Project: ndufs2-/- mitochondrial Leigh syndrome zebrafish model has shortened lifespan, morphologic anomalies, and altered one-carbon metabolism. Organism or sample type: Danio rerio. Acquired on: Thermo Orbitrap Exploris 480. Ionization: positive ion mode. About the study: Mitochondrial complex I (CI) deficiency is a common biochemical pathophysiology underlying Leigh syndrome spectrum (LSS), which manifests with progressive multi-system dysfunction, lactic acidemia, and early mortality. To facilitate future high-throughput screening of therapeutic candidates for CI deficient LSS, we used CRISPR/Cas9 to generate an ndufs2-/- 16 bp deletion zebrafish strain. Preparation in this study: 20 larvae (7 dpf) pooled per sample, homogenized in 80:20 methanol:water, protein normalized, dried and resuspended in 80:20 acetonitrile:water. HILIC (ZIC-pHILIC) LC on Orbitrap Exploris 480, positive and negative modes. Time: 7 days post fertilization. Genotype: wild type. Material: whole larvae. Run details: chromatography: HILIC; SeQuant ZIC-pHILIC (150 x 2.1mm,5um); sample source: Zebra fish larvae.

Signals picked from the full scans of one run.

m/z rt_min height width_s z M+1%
198.089 8.24 3.0e5 13 - -
284.033 8.24 2.7e5 23 - -
346.209 8.24 2.5e5 10 - -
1077.274 8.24 2.1e5 9 - -
99.055 8.24 1.7e5 51 - -
335.065 8.24 1.6e5 7 - -
190.144 8.24 1.3e5 20 - -
129.066 8.24 1.2e5 9 - -
305.183 8.26 3.7e5 13 - -
987.669 8.26 3.2e5 9 - -
367.130 8.26 3.0e5 16 - -
341.194 8.26 2.8e5 16 - -
474.136 8.26 2.6e5 6 - -
487.074 8.26 2.1e5 9 - -
376.220 8.26 2.0e5 13 - -
352.197 8.26 1.9e5 7 - -
431.237 8.26 1.8e5 16 - -
224.059 8.26 1.5e5 9 - -
144.066 8.29 5.5e5 10 - -
88.039 8.31 1.3e6 10 - -
336.141 8.31 1.2e6 10 1 18
987.417 8.31 3.3e5 10 - -
374.097 8.31 2.5e5 9 - -
358.123 8.31 2.1e5 10 - -
360.062 8.31 1.9e5 9 - -
455.239 8.31 1.6e5 11 - -
659.814 8.31 1.6e5 19 2 88
1042.901 8.31 1.3e5 13 - -
672.182 8.33 1.2e6 9 1 25
382.111 8.33 5.7e5 10 - -
527.071 8.33 5.7e5 10 - -
694.164 8.33 5.1e5 10 - -
116.034 8.33 4.8e5 9 - -
263.051 8.33 4.8e5 23 - -
270.149 8.33 3.9e5 46 - -
378.072 8.33 3.5e5 9 - -
340.029 8.33 3.3e5 24 - -
1150.396 8.33 3.0e5 11 - -
404.093 8.33 3.0e5 9 - -
306.094 8.33 2.8e5 10 - -
433.241 8.33 2.5e5 13 - -
178.059 8.33 2.2e5 10 - -
187.127 8.33 2.2e5 47 - -
716.146 8.33 2.1e5 7 - -
136.022 8.33 1.6e5 56 - -
174.076 8.33 1.5e5 16 - -
270.101 8.36 1.3e6 9 1 21
172.072 8.36 1.2e6 10 - -
134.056 8.36 9.3e5 9 - -
117.030 8.36 3.1e5 9 - -
490.113 8.36 2.6e5 9 - -
131.082 8.36 2.2e5 40 - -
911.617 8.36 2.2e5 10 - -
347.168 8.36 2.0e5 9 - -
533.080 8.36 1.6e5 9 - -
345.141 8.36 1.6e5 6 - -
276.120 8.38 7.0e5 10 - -
264.040 8.38 3.9e5 9 - -
285.120 8.38 3.0e5 11 - -
304.115 8.38 2.8e5 11 - -
104.108 8.38 2.5e5 7 - -
221.026 8.38 2.2e5 7 - -
960.492 8.38 1.6e5 9 - -
217.016 8.38 1.6e5 7 - -
275.053 8.41 1.0e6 9 - -
272.172 8.41 9.0e5 14 - -
867.879 8.41 5.3e5 14 2 93
1156.492 8.41 4.3e5 13 - -
480.102 8.41 2.3e5 6 - -
432.221 8.41 1.9e5 10 - -
202.155 8.41 1.8e5 13 - -
403.133 8.41 1.7e5 22 - -
95.210 8.41 1.6e5 11 - -
1149.491 8.41 1.4e5 10 - -
228.233 8.41 1.4e5 26 - -
401.217 8.41 1.3e5 10 - -
331.046 8.43 1.6e6 11 1 11
315.081 8.43 7.7e5 11 - -
303.178 8.43 7.5e5 13 1 16
205.082 8.43 4.8e5 9 - -
130.159 8.43 2.8e5 43 - -
319.173 8.43 2.6e5 9 - -
514.112 8.43 2.5e5 10 - -
346.021 8.43 2.5e5 9 - -
875.866 8.43 1.9e5 14 2 83
128.071 8.43 1.4e5 23 - -
275.136 8.43 1.4e5 7 - -
1042.718 8.43 1.4e5 7 - -
95.266 8.43 1.2e5 13 - -
123.078 8.43 1.1e5 22 - -
289.162 8.45 1.5e6 10 - -
166.108 8.45 9.6e5 23 - -
186.078 8.45 9.4e5 29 - -
315.068 8.45 4.6e5 13 - -
367.095 8.45 3.9e5 16 - -
250.052 8.45 2.4e5 22 - -
249.109 8.45 2.1e5 7 - -
234.078 8.45 1.8e5 17 - -
333.170 8.45 1.5e5 39 - -
975.974 8.45 1.4e5 10 - -
445.218 8.45 1.2e5 6 - -
374.215 8.45 1.2e5 6 - -
332.194 8.48 3.6e5 24 - -
375.199 8.48 2.9e5 9 - -
1051.538 8.48 2.6e5 19 - -
425.045 8.48 2.2e5 16 - -
522.204 8.48 1.8e5 9 - -
140.002 8.48 1.8e5 20 - -
527.159 8.48 1.8e5 6 - -
665.101 8.48 1.6e5 7 - -
204.045 8.48 1.5e5 24 - -
136.062 8.48 1.3e5 9 - -
1152.188 8.48 1.2e5 11 - -
165.114 8.48 1.2e5 21 - -
148.097 8.48 1.1e5 9 - -
887.919 8.50 1.4e6 10 - -
992.443 8.50 3.9e5 14 3 90
165.051 8.50 3.7e5 60 - -
403.231 8.50 3.5e5 9 - -
1050.178 8.50 3.1e5 11 - -
390.210 8.50 2.9e5 13 - -
181.029 8.50 2.8e5 23 - -
219.098 8.50 2.6e5 9 - -
244.166 8.50 2.4e5 11 - -
1156.792 8.50 2.0e5 19 - -
146.165 8.50 1.7e5 13 - -
329.194 8.50 1.2e5 6 - -
157.074 8.50 1.2e5 11 - -
346.209 8.50 1.1e5 7 - -
888.304 8.52 1.3e6 17 - -
275.172 8.52 9.2e5 9 - -
261.156 8.52 7.5e5 9 - -
260.053 8.52 5.4e5 9 - -
347.075 8.52 5.0e5 6 - -
1051.447 8.52 3.8e5 13 - -
360.200 8.52 3.6e5 10 - -
265.056 8.52 3.4e5 7 - -
250.094 8.52 3.1e5 7 - -
888.445 8.52 2.7e5 10 - -
1048.265 8.52 2.6e5 14 - -
385.060 8.52 2.3e5 7 - -
185.991 8.52 2.2e5 6 - -
172.153 8.52 1.8e5 14 - -
472.065 8.52 1.8e5 7 - -
199.039 8.52 1.3e5 19 - -
277.140 8.55 1.5e6 9 1 13
234.145 8.55 1.0e6 9 - -
213.054 8.55 3.8e5 9 - -
384.116 8.55 3.8e5 11 - -
262.104 8.55 2.7e5 13 - -
927.398 8.55 2.6e5 6 2 90
1176.082 8.55 2.4e5 17 - -
191.067 8.55 2.2e5 6 - -
122.083 8.55 1.8e5 14 - -
201.965 8.55 1.7e5 6 - -
318.178 8.55 1.7e5 7 - -
144.982 8.55 1.6e5 22 - -
136.112 8.55 1.5e5 11 - -
349.184 8.55 1.2e5 6 - -
200.032 8.55 1.0e5 6 - -
424.065 8.57 1.6e6 7 - -
325.093 8.57 1.1e6 9 - -
305.028 8.57 1.1e6 6 - -
768.124 8.57 1.1e6 11 1 24
179.983 8.57 4.9e5 7 - -
343.013 8.57 2.5e5 7 - -
963.994 8.57 2.5e5 10 - -
957.324 8.57 2.4e5 14 - -
338.145 8.57 2.3e5 16 - -
633.797 8.57 1.8e5 10 2 73
235.093 8.57 1.6e5 7 - -
347.193 8.57 1.4e5 10 - -
120.102 8.57 1.2e5 20 - -
220.004 8.60 6.1e5 9 - -
304.162 8.60 3.5e5 6 - -
290.146 8.60 2.3e5 6 - -
1175.831 8.60 2.1e5 11 - -
239.070 8.60 1.9e5 6 - -
302.064 8.60 1.6e5 6 - -
887.108 8.62 1.1e6 19 3 120
888.382 8.62 1.1e6 23 - -
494.082 8.62 1.1e6 9 - -
132.102 8.62 5.1e5 216 - -
173.021 8.62 4.4e5 6 - -
888.612 8.62 4.3e5 4 - -
1045.449 8.62 3.1e5 19 - -
960.995 8.62 2.9e5 4 - -
1176.583 8.62 1.5e5 14 - -
888.227 8.64 1.4e6 37 - -
705.118 8.64 8.6e5 6 - -
916.159 8.64 8.3e5 10 - -
375.045 8.64 7.5e5 6 - -
888.536 8.64 6.7e5 17 - -
1152.790 8.64 6.5e5 14 - -
1150.093 8.64 5.0e5 13 - -
317.057 8.64 4.0e5 9 - -
252.073 8.64 3.1e5 9 - -
1041.265 8.64 2.7e5 9 - -
106.870 8.64 1.9e5 9 - -
962.580 8.67 1.7e6 10 - -
